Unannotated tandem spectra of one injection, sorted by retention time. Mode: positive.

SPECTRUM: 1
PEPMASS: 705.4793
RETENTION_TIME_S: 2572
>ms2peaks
158.966,47
196.103,36
205.149,36
223.183,38
226.949,38
430.924,51
486.307,36
573.170,49
703.465,54
705.475,100

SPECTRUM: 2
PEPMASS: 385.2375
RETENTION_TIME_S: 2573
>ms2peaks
64.090,7
111.090,8
133.010,8
177.096,7
237.222,9
324.332,8
341.202,8
366.136,8
383.266,32
385.233,100

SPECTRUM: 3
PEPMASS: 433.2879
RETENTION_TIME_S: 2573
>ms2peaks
216.142,36
226.953,39
227.953,14
331.168,14
333.162,14
333.265,14
375.211,20
401.221,14
430.781,15
433.282,100

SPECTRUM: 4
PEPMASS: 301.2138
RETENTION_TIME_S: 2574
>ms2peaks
125.994,21
212.237,17
212.257,15
239.138,13
256.105,20
298.313,23
299.162,13
299.237,20
301.212,100

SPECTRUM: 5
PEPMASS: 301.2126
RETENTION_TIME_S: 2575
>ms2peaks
61.959,18
155.801,21
212.240,17
217.109,16
222.058,21
233.171,16
246.124,20
256.898,22
299.162,21
301.214,100

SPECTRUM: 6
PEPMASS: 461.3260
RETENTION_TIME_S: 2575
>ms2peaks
225.142,20
301.167,24
378.884,21
393.332,17
436.193,20
445.329,19
458.385,24
459.267,20
459.347,26
461.324,100

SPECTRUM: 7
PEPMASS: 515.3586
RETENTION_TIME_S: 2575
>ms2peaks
142.940,27
287.027,25
299.864,26
356.255,25
361.159,35
430.312,26
482.327,25
512.322,27
513.364,26
515.355,100

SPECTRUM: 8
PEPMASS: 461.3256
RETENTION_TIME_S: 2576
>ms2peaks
131.091,15
178.098,11
273.161,12
278.870,14
445.468,14
456.803,13
458.321,13
458.364,18
459.197,12
461.323,100

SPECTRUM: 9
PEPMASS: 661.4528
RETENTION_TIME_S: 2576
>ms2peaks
208.151,28
243.088,29
307.127,22
348.965,26
452.875,23
617.973,29
658.429,27
659.415,38
659.489,36
661.446,100

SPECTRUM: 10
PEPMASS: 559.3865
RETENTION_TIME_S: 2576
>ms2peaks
119.082,29
265.176,31
301.208,100
302.215,42
347.221,30
409.273,29
473.344,36
557.167,27
557.442,55
559.387,68

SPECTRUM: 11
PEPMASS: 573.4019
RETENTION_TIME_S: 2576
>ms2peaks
204.244,35
331.087,24
371.166,62
439.149,29
507.138,28
570.524,30
570.713,21
571.044,25
571.728,34
573.398,100

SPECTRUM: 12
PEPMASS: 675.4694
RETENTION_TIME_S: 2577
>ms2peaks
147.108,34
315.203,44
344.218,35
377.256,35
543.517,42
583.896,37
612.443,35
672.488,42
673.486,37
675.471,100

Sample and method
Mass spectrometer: maXis
Run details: material: plant feed; run type: medium control; dose: 2 mg per 100 uL
Dataset: Autism MIA mouse model 20140808
Keywords: proteomics
Accession: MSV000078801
